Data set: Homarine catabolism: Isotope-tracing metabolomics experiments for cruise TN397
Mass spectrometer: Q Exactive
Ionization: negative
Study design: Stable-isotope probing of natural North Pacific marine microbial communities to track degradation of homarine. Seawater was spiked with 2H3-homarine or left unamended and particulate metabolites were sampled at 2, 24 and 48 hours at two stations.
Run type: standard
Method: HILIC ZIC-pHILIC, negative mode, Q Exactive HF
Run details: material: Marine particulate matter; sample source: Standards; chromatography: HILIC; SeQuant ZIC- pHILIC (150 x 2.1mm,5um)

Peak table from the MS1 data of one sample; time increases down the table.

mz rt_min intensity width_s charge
140.965 11.16 5.1e4 6 -
151.062 11.16 4.5e4 10 -
210.078 11.16 4.5e4 22 -
80.011 11.16 3.6e4 17 -
128.034 11.19 1.0e5 29 -
185.083 11.21 6.0e4 17 -
171.138 11.21 4.1e4 11 -
61.998 11.22 1.2e5 49 -
305.012 11.22 5.2e4 6 -
97.065 11.25 1.4e5 15 -
141.055 11.25 1.1e5 13 -
168.015 11.25 4.1e4 14 -
167.043 11.25 3.7e4 17 -
185.045 11.27 1.6e5 14 -
210.931 11.27 5.0e4 23 -
122.071 11.27 4.9e4 14 -
198.078 11.28 1.4e5 4 -
132.019 11.28 5.3e4 6 -
99.044 11.28 4.2e4 8 -
117.045 11.28 4.1e4 7 -
99.055 11.28 3.7e4 11 -
105.045 11.30 3.9e5 14 -
194.905 11.30 1.5e5 121 -
107.037 11.30 6.3e4 19 -
165.041 11.30 4.3e4 8 -
200.094 11.31 3.9e4 10 -
115.050 11.33 4.2e4 15 -
128.009 11.33 4.0e4 6 -
292.892 11.34 3.9e4 12 -
61.027 11.36 1.1e5 18 -
155.946 11.36 6.6e4 31 -
213.074 11.37 1.0e5 5 -
148.961 11.37 5.0e4 23 -
232.925 11.39 1.7e5 16 -
152.970 11.39 5.0e4 27 -
191.057 11.39 5.0e4 16 -
228.089 11.39 4.8e4 35 -
148.062 11.39 4.6e4 19 -
173.957 11.41 2.1e5 84 -
174.954 11.41 1.2e5 33 -
156.943 11.41 6.0e4 10 -
115.014 11.41 4.2e4 13 -
122.035 11.42 2.9e5 5 -
61.036 11.42 8.8e4 13 -
112.014 11.44 4.7e4 19 -
141.066 11.44 3.8e4 7 -
165.019 11.45 2.2e5 28 -
61.037 11.45 5.9e4 15 -
96.976 11.47 4.1e5 27 -
115.039 11.47 2.0e5 13 -
214.081 11.47 8.4e4 12 -
84.027 11.47 8.4e4 48 -
158.072 11.47 4.5e4 9 -
226.887 11.47 3.8e4 18 -
113.060 11.48 5.6e4 15 -
85.040 11.50 6.0e4 19 -
94.963 11.50 3.6e4 7 -
122.035 11.54 2.9e5 7 -
107.037 11.54 6.8e4 8 -
176.082 11.54 4.0e4 5 -
130.061 11.56 4.0e5 11 -
61.001 11.56 3.6e5 8 -
204.089 11.56 5.2e4 35 -
112.051 11.56 4.3e4 12 -
196.063 11.56 3.7e4 20 -
278.001 11.57 7.2e4 21 -
228.089 11.57 4.6e4 6 -
188.057 11.57 4.5e4 23 -
199.062 11.57 3.8e4 5 -
143.035 11.57 3.7e4 12 -
99.055 11.57 3.7e4 11 -
256.096 11.59 1.6e5 12 -
115.050 11.59 4.7e4 8 -
176.057 11.59 4.5e4 6 -
235.121 11.59 4.5e4 4 -
61.004 11.60 7.8e4 19 -
226.049 11.60 5.0e4 9 -
66.008 11.62 3.9e5 24 -
197.022 11.62 1.4e5 12 -
78.958 11.62 1.3e5 8 -
94.004 11.62 1.0e5 7 -
176.026 11.62 9.9e4 27 -
146.054 11.62 5.9e4 35 -
127.014 11.62 5.2e4 5 -
193.073 11.62 4.9e4 18 -
61.027 11.63 8.8e4 16 -
151.051 11.63 5.1e4 19 -
104.034 11.65 5.1e5 21 -
61.017 11.65 4.6e5 8 -
343.064 11.65 1.0e5 21 -
353.060 11.66 5.2e5 27 1
211.912 11.66 5.1e4 9 -
112.984 11.69 3.7e4 10 -
245.087 11.71 1.5e5 20 -
221.999 11.71 8.4e4 15 -
196.062 11.72 4.9e4 11 -
144.014 11.72 4.9e4 14 -
200.057 11.72 4.7e4 18 -
152.970 11.74 4.2e4 10 -
173.045 11.75 1.5e5 13 -
142.040 11.75 4.4e4 8 -
149.054 11.75 4.1e4 7 -
108.044 11.75 3.7e4 5 -
184.062 11.77 1.0e5 10 -
96.019 11.77 5.9e4 9 -
122.071 11.77 5.0e4 13 -
176.082 11.77 4.3e4 7 -
119.035 11.77 4.2e4 13 -
119.048 11.77 4.0e4 7 -
205.073 11.77 4.0e4 11 -
122.035 11.79 3.6e5 15 -
61.027 11.79 8.3e4 5 -
117.045 11.79 4.3e4 39 -
115.006 11.79 4.0e4 6 -
68.024 11.80 5.7e4 19 -
84.044 11.80 4.4e4 9 -
125.071 11.80 4.3e4 5 -
115.014 11.80 3.9e4 9 -
116.928 11.83 2.5e5 78 -
143.045 11.83 5.2e4 21 -
203.093 11.83 5.0e4 49 -
169.051 11.83 4.9e4 16 -
61.005 11.85 7.9e4 13 -
214.080 11.86 1.3e5 35 -
132.983 11.86 1.3e5 22 -
235.953 11.86 1.0e5 17 -
78.966 11.88 7.1e4 7 -
135.970 11.88 6.8e4 50 -
77.968 11.89 4.8e4 15 -
124.008 11.91 4.0e4 8 -
226.886 11.91 3.7e4 10 -
61.027 11.92 9.6e4 15 -
112.014 11.92 6.5e4 24 -
310.902 11.92 6.1e4 22 -
228.070 11.92 5.4e4 14 -
176.046 11.92 4.4e4 13 -
99.044 11.92 3.6e4 6 -
228.089 11.94 7.7e4 51 -
158.072 11.94 6.1e4 50 -
176.057 11.94 5.6e4 8 -
93.020 11.94 5.2e4 21 -
306.077 11.95 4.9e5 17 -
164.082 11.95 8.2e4 25 -
188.094 11.95 4.6e4 11 -
176.082 11.95 4.4e4 5 -
91.039 11.95 4.3e4 9 -
155.035 11.95 4.2e4 20 -
147.056 11.95 3.6e4 8 -
96.976 11.97 3.8e5 29 -
146.072 11.97 1.7e5 26 -
187.062 11.97 1.5e5 13 -
79.029 11.97 9.4e4 21 -
204.089 11.97 7.0e4 11 -
159.030 11.97 5.8e4 25 -
157.011 11.97 5.6e4 101 -
142.040 11.97 5.5e4 14 -
162.030 11.97 5.1e4 4 -
151.039 11.97 4.0e4 8 -
99.055 11.97 3.8e4 22 -
102.055 11.99 2.3e5 17 -
225.089 11.99 7.5e4 36 -
95.060 11.99 7.0e4 38 -
99.008 11.99 5.0e4 26 -
121.059 11.99 4.1e4 11 -
186.025 12.00 7.0e4 15 -
135.030 12.02 9.8e4 28 -
156.056 12.02 8.9e4 11 -
107.037 12.02 7.4e4 8 -
307.080 12.02 6.9e4 14 -
93.028 12.02 5.9e4 31 -
108.044 12.02 5.8e4 10 -
125.071 12.02 5.7e4 7 -
135.019 12.02 5.4e4 6 -
211.074 12.02 5.2e4 22 -
77.968 12.02 5.0e4 8 -
126.030 12.02 5.0e4 37 -
143.035 12.02 4.4e4 8 -
128.034 12.03 1.8e5 19 -
96.984 12.03 1.2e5 112 -
149.054 12.03 5.6e4 6 -
168.027 12.03 4.8e4 8 -
97.003 12.03 3.9e4 6 -
164.057 12.03 3.6e4 8 -
61.017 12.05 4.9e5 14 -
78.918 12.05 7.4e4 75 -
191.093 12.06 6.3e4 31 -
137.071 12.06 4.8e4 11 -
152.970 12.06 4.7e4 17 -
115.014 12.06 4.0e4 7 -
150.937 12.06 4.0e4 11 -
230.105 12.08 6.1e4 22 -
112.003 12.10 3.6e4 5 -
203.056 12.11 3.9e5 15 -
404.105 12.11 1.3e5 14 -
228.070 12.11 4.6e4 7 -
133.984 12.11 3.8e4 13 -
96.976 12.13 3.6e5 44 -
131.043 12.16 5.0e4 9 -
143.070 12.16 3.8e4 17 -
377.086 12.17 7.9e4 15 -
